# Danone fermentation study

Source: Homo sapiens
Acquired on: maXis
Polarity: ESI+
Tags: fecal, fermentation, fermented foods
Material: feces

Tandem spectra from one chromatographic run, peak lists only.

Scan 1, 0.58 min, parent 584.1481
337.1024 : 100,
270.0291 : 90,
271.0329 : 21,
338.1123 : 12,
207.0702 : 10,
431.4848 : 10,
369.9431 : 9,
465.0813 : 9,
390.9690 : 9,
425.4976 : 9,
328.8594 : 8,
362.0040 : 8,
431.0724 : 8,
461.2470 : 8

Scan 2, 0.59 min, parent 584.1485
337.1032 : 100,
270.0301 : 57,
338.1096 : 31,
152.0210 : 14,
365.1218 : 11,
271.0337 : 9,
478.1075 : 9,
468.0918 : 9,
113.0587 : 8,
483.5650 : 8,
505.1925 : 8,
272.0318 : 7,
238.8733 : 7,
325.0569 : 7

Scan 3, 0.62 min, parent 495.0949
130.0413 : 100,
248.0531 : 39,
337.1021 : 14,
250.0492 : 11,
131.0435 : 10,
249.0504 : 9,
365.1400 : 9,
435.0589 : 5,
440.0490 : 4,
195.0643 : 4,
270.0253 : 4,
283.9815 : 4,
276.8875 : 4,
362.9956 : 4

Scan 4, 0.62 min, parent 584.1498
337.1077 : 100,
270.0334 : 82,
338.1008 : 18,
321.9757 : 12,
518.9649 : 10,
422.9492 : 9,
555.8950 : 9,
108.8958 : 9,
387.0501 : 8,
432.0621 : 7,
450.0482 : 7,
476.0517 : 7,
130.0465 : 7,
462.0137 : 7

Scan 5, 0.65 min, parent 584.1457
337.1089 : 100,
270.0317 : 50,
338.1066 : 27,
152.0236 : 15,
222.0069 : 13,
271.0358 : 12,
269.0997 : 10,
365.1425 : 9,
355.2723 : 8,
269.9968 : 8,
482.4031 : 8,
261.0083 : 8,
370.0366 : 8,
200.0297 : 7

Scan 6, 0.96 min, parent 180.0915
171.0849 : 100,
180.0912 : 71,
118.0454 : 8,
123.8544 : 6,
125.0993 : 6,
84.0539 : 6,
171.2140 : 5,
177.0119 : 5,
83.0484 : 5,
146.0599 : 5,
159.0681 : 5,
162.0794 : 5,
168.0531 : 5,
166.8549 : 4

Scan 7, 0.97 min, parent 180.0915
171.0838 : 100,
180.0907 : 100,
144.0615 : 18,
99.9109 : 12,
109.0423 : 12,
98.9844 : 9,
125.0940 : 6,
149.0421 : 5,
156.9770 : 5,
162.0800 : 5,
155.0410 : 4,
160.0730 : 4,
176.9823 : 4,
141.0228 : 4

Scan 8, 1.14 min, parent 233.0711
105.0306 : 100,
209.0454 : 29,
109.0402 : 27,
209.0678 : 25,
215.0187 : 25,
216.0297 : 25,
179.0040 : 22,
85.1004 : 21,
154.9405 : 19,
165.0123 : 19,
198.0197 : 18,
196.0194 : 17,
211.9422 : 17,
167.0284 : 15

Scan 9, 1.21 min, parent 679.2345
365.1363 : 100,
337.1031 : 38,
366.1403 : 17,
338.1020 : 11,
367.1472 : 5,
339.1221 : 3,
395.0979 : 3,
523.0409 : 3,
170.9893 : 3,
364.0197 : 3,
553.6720 : 3

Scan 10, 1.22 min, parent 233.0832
215.0248 : 100,
218.0733 : 60,
186.9069 : 43,
221.0807 : 43,
209.0676 : 36,
218.0251 : 33,
98.9748 : 30,
157.0681 : 30,
165.0109 : 26,
220.0881 : 26,
106.0357 : 25,
197.0115 : 25,
224.1741 : 21,
170.9108 : 19

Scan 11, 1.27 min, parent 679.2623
365.1370 : 100,
337.1078 : 54,
366.1466 : 20,
338.1088 : 10,
339.1119 : 4,
367.1541 : 4,
567.6131 : 4,
541.8670 : 4,
365.0499 : 3

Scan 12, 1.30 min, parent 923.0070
923.0123 : 100,
789.9948 : 77,
677.9742 : 62,
247.9349 : 21,
565.9625 : 16,
453.9482 : 14,
299.9296 : 14,
657.9761 : 12,
321.9272 : 12,
245.9376 : 11,
790.9909 : 11,
675.9706 : 11,
433.9386 : 10,
678.9827 : 8

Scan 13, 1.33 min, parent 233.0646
197.0122 : 100,
209.0627 : 81,
215.0213 : 81,
212.9481 : 60,
149.0551 : 50,
98.0434 : 41,
148.0625 : 41,
200.0603 : 40,
163.0732 : 38,
150.0902 : 35,
198.9678 : 34,
215.1251 : 34,
197.0771 : 32,
200.0488 : 32

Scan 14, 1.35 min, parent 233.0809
233.0785 : 100,
215.0225 : 17,
197.0121 : 12,
163.0766 : 8,
119.0126 : 8,
179.0026 : 7,
205.0864 : 7,
105.0338 : 6,
200.0880 : 5,
152.9562 : 5,
185.9374 : 5,
224.9957 : 4,
120.8769 : 4

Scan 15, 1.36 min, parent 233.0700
197.0094 : 100,
105.0299 : 87,
209.0734 : 65,
179.0991 : 55,
188.9192 : 55,
211.9551 : 43,
228.9877 : 42,
162.0772 : 40,
223.0232 : 40,
213.9914 : 38,
219.1370 : 38,
215.0229 : 37,
216.0267 : 27

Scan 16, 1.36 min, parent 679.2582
365.1367 : 100,
337.1066 : 41,
366.1422 : 26,
338.1075 : 13,
367.1369 : 4,
427.4783 : 4,
401.2862 : 4,
544.3901 : 4,
336.1555 : 4,
422.0475 : 3,
598.4592 : 3

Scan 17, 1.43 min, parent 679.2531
365.1357 : 100,
337.1057 : 54,
366.1440 : 12,
338.1077 : 6,
410.0295 : 4,
337.0594 : 4,
583.5454 : 4,
334.6524 : 3,
388.0757 : 3,
523.3979 : 3,
270.9977 : 3,
413.2826 : 3,
473.2424 : 3

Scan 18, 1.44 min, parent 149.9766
149.9774 : 100,
105.0336 : 77,
132.0048 : 37,
102.0199 : 14,
116.0226 : 12,
146.0337 : 11,
122.0164 : 10,
84.9593 : 9,
110.9727 : 8,
95.0761 : 8,
106.0369 : 7,
81.0096 : 7,
134.9588 : 6

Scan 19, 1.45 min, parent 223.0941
223.0958 : 100,
170.9591 : 18,
157.0509 : 15,
201.1457 : 12,
177.9660 : 11,
188.0689 : 11,
180.9425 : 10,
201.0547 : 10,
97.0282 : 9,
157.9707 : 8,
187.0073 : 8,
163.1123 : 8,
217.0687 : 8,
197.0120 : 7

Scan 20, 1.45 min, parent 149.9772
105.0347 : 100,
149.9786 : 78,
77.0362 : 8,
126.9990 : 6,
100.0219 : 6,
119.0510 : 6,
131.0570 : 5,
106.9229 : 4

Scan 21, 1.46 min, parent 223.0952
223.0964 : 100,
159.9694 : 16,
105.0368 : 11,
154.9469 : 9,
156.9770 : 9,
107.0460 : 7,
207.0984 : 7,
198.9532 : 7,
79.0532 : 7,
217.0175 : 6,
145.0177 : 6,
206.1113 : 6,
135.0821 : 5,
165.0010 : 5

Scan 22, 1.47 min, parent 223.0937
223.0956 : 100,
105.0355 : 14,
198.9607 : 11,
159.9409 : 9,
156.9776 : 7,
215.9909 : 6,
165.0413 : 5,
116.9691 : 5,
159.9700 : 4,
191.0148 : 4,
216.9581 : 4,
210.0289 : 4,
200.9467 : 4,
169.0992 : 3

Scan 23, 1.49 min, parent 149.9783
149.9771 : 100,
105.0319 : 34,
132.0038 : 29,
143.0386 : 16,
121.0311 : 15,
84.9609 : 14,
99.0039 : 13,
106.0377 : 11

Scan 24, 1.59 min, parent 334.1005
149.0601 : 100,
334.0977 : 14,
105.0324 : 9,
150.0618 : 7,
133.0915 : 5,
217.0711 : 5,
262.9750 : 4,
151.0674 : 4,
193.0508 : 4,
219.0066 : 3,
106.0365 : 3,
244.9730 : 3,
241.0337 : 3,
319.2814 : 3

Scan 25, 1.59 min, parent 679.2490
365.1352 : 100,
337.1034 : 46,
366.1394 : 23,
338.1136 : 16,
337.0323 : 5

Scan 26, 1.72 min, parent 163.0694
105.0342 : 100,
151.0439 : 23,
136.0526 : 10

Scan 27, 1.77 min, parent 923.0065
923.0117 : 100,
789.9886 : 45,
677.9742 : 25,
565.9626 : 16,
453.9490 : 16,
321.9288 : 12,
247.9315 : 11,
790.9912 : 10,
563.9727 : 8,
319.9339 : 7,
248.9203 : 7,
433.9487 : 6,
341.9363 : 6,
566.9490 : 5

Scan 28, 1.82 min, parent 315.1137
149.0597 : 100,
105.0335 : 13,
150.0635 : 12

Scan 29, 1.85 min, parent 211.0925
149.0607 : 100,
105.0324 : 10,
200.0343 : 9,
163.0687 : 7,
167.0119 : 7,
171.0368 : 6,
123.1169 : 6,
162.0108 : 6,
173.0866 : 6,
197.0180 : 5,
106.0425 : 5,
159.0036 : 5

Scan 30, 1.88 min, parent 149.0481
105.0339 : 100,
95.0500 : 9,
132.0057 : 9,
96.9867 : 9,
123.9877 : 8,
130.0803 : 7,
106.9720 : 7,
99.0073 : 6,
105.0024 : 6,
122.0196 : 5

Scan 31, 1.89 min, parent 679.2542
365.1362 : 100,
337.1032 : 53,
366.1419 : 18,
338.1055 : 11,
367.1422 : 7,
365.0497 : 4

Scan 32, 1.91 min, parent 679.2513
365.1357 : 100,
337.1052 : 59,
366.1386 : 34,
338.1048 : 12,
339.1108 : 7,
351.3174 : 5,
367.1372 : 5,
453.9615 : 5,
507.1510 : 4,
465.0048 : 4,
643.0023 : 4,
105.9893 : 3,
425.0391 : 3,
336.3184 : 3

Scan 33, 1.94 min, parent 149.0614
149.0598 : 100,
105.0339 : 16,
106.0240 : 2,
135.8714 : 2,
134.0345 : 2,
135.0502 : 1,
146.8745 : 1

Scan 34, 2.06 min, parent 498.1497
185.0799 : 100,
498.1497 : 80,
227.0866 : 21,
133.0477 : 17,
153.0540 : 17,
281.0987 : 13,
337.1050 : 12,
347.1276 : 11,
453.1330 : 11,
154.0603 : 10,
167.0700 : 9,
140.9857 : 9,
182.0538 : 9,
275.0739 : 9

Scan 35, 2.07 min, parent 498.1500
185.0816 : 100,
498.1510 : 70,
133.0494 : 25,
153.0531 : 18,
251.1264 : 15,
227.0915 : 15,
170.0558 : 13,
317.0820 : 11,
317.1238 : 11,
351.1033 : 10,
347.1364 : 9,
115.0397 : 9,
186.0832 : 9,
225.0739 : 8

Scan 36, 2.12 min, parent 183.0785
183.0795 : 100,
159.9712 : 45,
141.9614 : 16,
155.0700 : 14,
113.9610 : 13,
160.0599 : 12,
160.9713 : 9,
154.0464 : 8,
163.0625 : 8,
181.0684 : 8,
135.0497 : 7,
172.0773 : 7,
95.0466 : 6,
153.0514 : 6

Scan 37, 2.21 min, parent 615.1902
337.1052 : 100,
338.1059 : 23,
301.0735 : 10

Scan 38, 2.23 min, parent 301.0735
301.0708 : 100,
279.0653 : 12,
143.1100 : 10,
243.0613 : 10,
197.1150 : 9,
270.0940 : 9,
273.1110 : 9,
298.0907 : 9,
149.0611 : 8,
166.1362 : 8,
199.0996 : 8,
219.0542 : 8,
291.1371 : 8,
227.0721 : 7

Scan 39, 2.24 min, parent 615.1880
337.1059 : 100,
338.1055 : 22,
302.0653 : 13,
301.0583 : 10,
337.0332 : 8,
365.1228 : 7,
305.0013 : 6,
457.3006 : 6,
470.1416 : 6,
339.1142 : 6,
474.8927 : 5,
279.0788 : 5,
385.1497 : 5,
481.9555 : 5

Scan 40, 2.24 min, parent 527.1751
527.1738 : 100,
337.1041 : 30,
338.1061 : 21,
525.1873 : 10,
486.2009 : 10,
384.0876 : 9,
268.0992 : 9,
376.9697 : 8,
388.1754 : 8,
498.9669 : 8,
295.0708 : 8,
421.1260 : 8,
294.0971 : 7,
406.8454 : 7

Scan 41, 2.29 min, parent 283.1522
283.1489 : 100,
215.0194 : 22,
265.1417 : 18,
243.1438 : 17,
248.1390 : 14,
189.0907 : 10,
156.0984 : 10,
259.0518 : 10,
220.1266 : 9,
143.0727 : 9,
267.2043 : 9,
125.0533 : 9,
272.0649 : 8,
145.0044 : 8

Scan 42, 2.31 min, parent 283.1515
283.1523 : 100,
243.1444 : 11,
265.1350 : 9,
268.0714 : 7,
259.0004 : 6,
105.0421 : 5,
215.0286 : 5,
247.1262 : 5,
129.0567 : 5,
147.0497 : 5,
259.0300 : 5,
247.2457 : 5,
281.1404 : 5,
167.1456 : 4

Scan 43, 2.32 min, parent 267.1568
267.1567 : 100,
249.1129 : 18,
241.0708 : 12,
210.1223 : 11,
105.0338 : 10,
153.0414 : 10,
197.0182 : 10,
125.0206 : 9,
149.0341 : 9,
215.0098 : 9,
157.0865 : 9,
167.1094 : 9,
186.0075 : 8,
256.0643 : 8

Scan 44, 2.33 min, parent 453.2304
453.2324 : 100,
435.2215 : 26,
419.7928 : 11,
451.2194 : 11,
149.0589 : 9,
309.1273 : 9,
450.2135 : 8,
377.9814 : 7,
431.0624 : 7,
181.0484 : 6,
327.1398 : 6,
287.1174 : 6,
362.1093 : 6,
435.1008 : 6

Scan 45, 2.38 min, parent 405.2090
405.2081 : 100,
347.1659 : 42,
163.0781 : 11,
348.1666 : 10,
349.1587 : 9,
267.1546 : 7,
229.0784 : 7,
263.1123 : 7,
403.1800 : 7,
336.0928 : 6,
363.0132 : 6,
139.0028 : 6,
288.1519 : 6,
326.9373 : 6

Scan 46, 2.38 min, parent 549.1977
337.1080 : 100,
365.1411 : 14,
338.1090 : 11,
233.0755 : 10,
471.4390 : 9,
390.0592 : 8,
347.0101 : 7,
405.0209 : 7,
133.9718 : 7,
115.9631 : 7,
394.0161 : 6,
303.8345 : 6,
365.1149 : 6,
323.1523 : 6

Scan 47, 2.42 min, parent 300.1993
193.1384 : 100,
102.0908 : 33,
216.1213 : 32,
206.1508 : 21,
145.0509 : 20,
203.1065 : 17,
185.0434 : 16,
239.0884 : 15,
227.1022 : 12,
123.0596 : 11,
127.0763 : 10,
194.1422 : 10,
283.0261 : 9,
291.1174 : 9

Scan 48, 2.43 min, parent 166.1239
166.1234 : 100,
84.9557 : 13,
105.0395 : 8,
119.0043 : 8,
106.0383 : 7,
131.0540 : 6,
162.0023 : 6,
143.9960 : 6,
149.0991 : 6,
138.0598 : 6,
102.9702 : 4,
119.0840 : 4,
91.0532 : 4,
149.0712 : 4

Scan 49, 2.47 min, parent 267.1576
267.1561 : 100,
249.1065 : 8,
265.1349 : 7,
214.1160 : 6,
265.0042 : 6,
195.0502 : 5,
121.0854 : 5,
191.0949 : 5,
222.1192 : 5,
231.1234 : 5,
229.0080 : 5,
249.1497 : 5,
131.0524 : 4,
179.0077 : 4

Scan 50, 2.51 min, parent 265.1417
265.1426 : 100,
207.1000 : 49,
105.0336 : 15,
208.1055 : 7,
249.0411 : 5,
209.1125 : 5,
233.0695 : 4,
185.0794 : 4,
197.0152 : 4,
169.0944 : 3,
165.1273 : 3,
214.9381 : 3,
146.0345 : 3,
207.9963 : 3

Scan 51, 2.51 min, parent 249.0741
249.0739 : 100,
197.0054 : 13,
179.0102 : 10,
181.8784 : 9,
215.0149 : 9,
211.0375 : 9,
229.0956 : 9,
233.0825 : 8,
167.1010 : 7,
216.0142 : 7,
99.0548 : 7,
214.8070 : 6,
201.9308 : 6,
215.1008 : 5

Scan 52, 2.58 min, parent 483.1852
481.2605 : 100,
205.0841 : 12,
303.1225 : 10,
242.9358 : 9,
144.0522 : 9,
201.0235 : 9,
200.0087 : 8,
321.1332 : 8,
480.2246 : 8,
227.1421 : 8,
207.1065 : 8,
151.1140 : 7,
167.0674 : 7,
296.1011 : 7

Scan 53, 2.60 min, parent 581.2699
337.1052 : 100,
267.1580 : 38,
338.1065 : 28,
579.2178 : 13,
265.1379 : 11,
567.2977 : 10,
365.1342 : 9,
568.3018 : 8,
417.1382 : 7,
339.0989 : 7,
199.0105 : 7,
547.1802 : 7,
384.0825 : 6,
581.2746 : 6

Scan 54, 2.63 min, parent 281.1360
281.1343 : 100,
252.0832 : 8,
149.0623 : 8,
105.0341 : 7,
234.1050 : 6,
251.1276 : 6,
240.9105 : 5,
137.0588 : 5,
236.1017 : 5,
269.0732 : 5,
117.0927 : 5,
153.1289 : 5,
224.1131 : 5,
268.0272 : 4

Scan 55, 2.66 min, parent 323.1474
323.1462 : 100,
126.0909 : 23,
321.1201 : 13,
105.0314 : 12,
199.0474 : 11,
217.1168 : 11,
178.0887 : 10,
197.0687 : 10,
189.0625 : 9,
289.1771 : 9,
165.1239 : 9,
156.0615 : 9,
174.0561 : 9,
181.0796 : 9

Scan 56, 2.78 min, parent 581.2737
267.1578 : 100,
337.1037 : 13,
268.1620 : 12,
523.2756 : 6,
265.1432 : 4

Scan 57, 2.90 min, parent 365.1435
133.0912 : 100,
136.0502 : 85,
236.1405 : 85,
149.0652 : 79,
94.0769 : 77,
303.0753 : 73,
123.0804 : 69,
163.0777 : 69,
169.1189 : 63,
260.0628 : 63,
286.1165 : 63,
334.9832 : 63,
359.7127 : 63,
107.9517 : 58

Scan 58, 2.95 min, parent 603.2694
415.1650 : 100,
263.0818 : 35,
245.0691 : 20,
416.1675 : 19,
227.0590 : 8,
433.1709 : 4,
417.1752 : 3

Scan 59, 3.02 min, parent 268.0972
107.0489 : 100,
268.0996 : 89,
234.9941 : 29,
174.9706 : 28,
259.0890 : 25,
249.1487 : 23,
249.1169 : 18,
98.9746 : 17,
151.0746 : 16,
251.1280 : 15,
86.1045 : 15,
219.1022 : 15,
225.0419 : 15,
202.1049 : 14

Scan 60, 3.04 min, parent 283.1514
283.1517 : 100,
267.1636 : 12,
134.0686 : 11,
107.0471 : 11,
215.0188 : 9,
225.0783 : 9,
179.0063 : 8,
128.0437 : 8,
187.1079 : 8,
263.1538 : 7,
253.0705 : 7,
181.0694 : 6,
235.1140 : 6,
243.0142 : 6
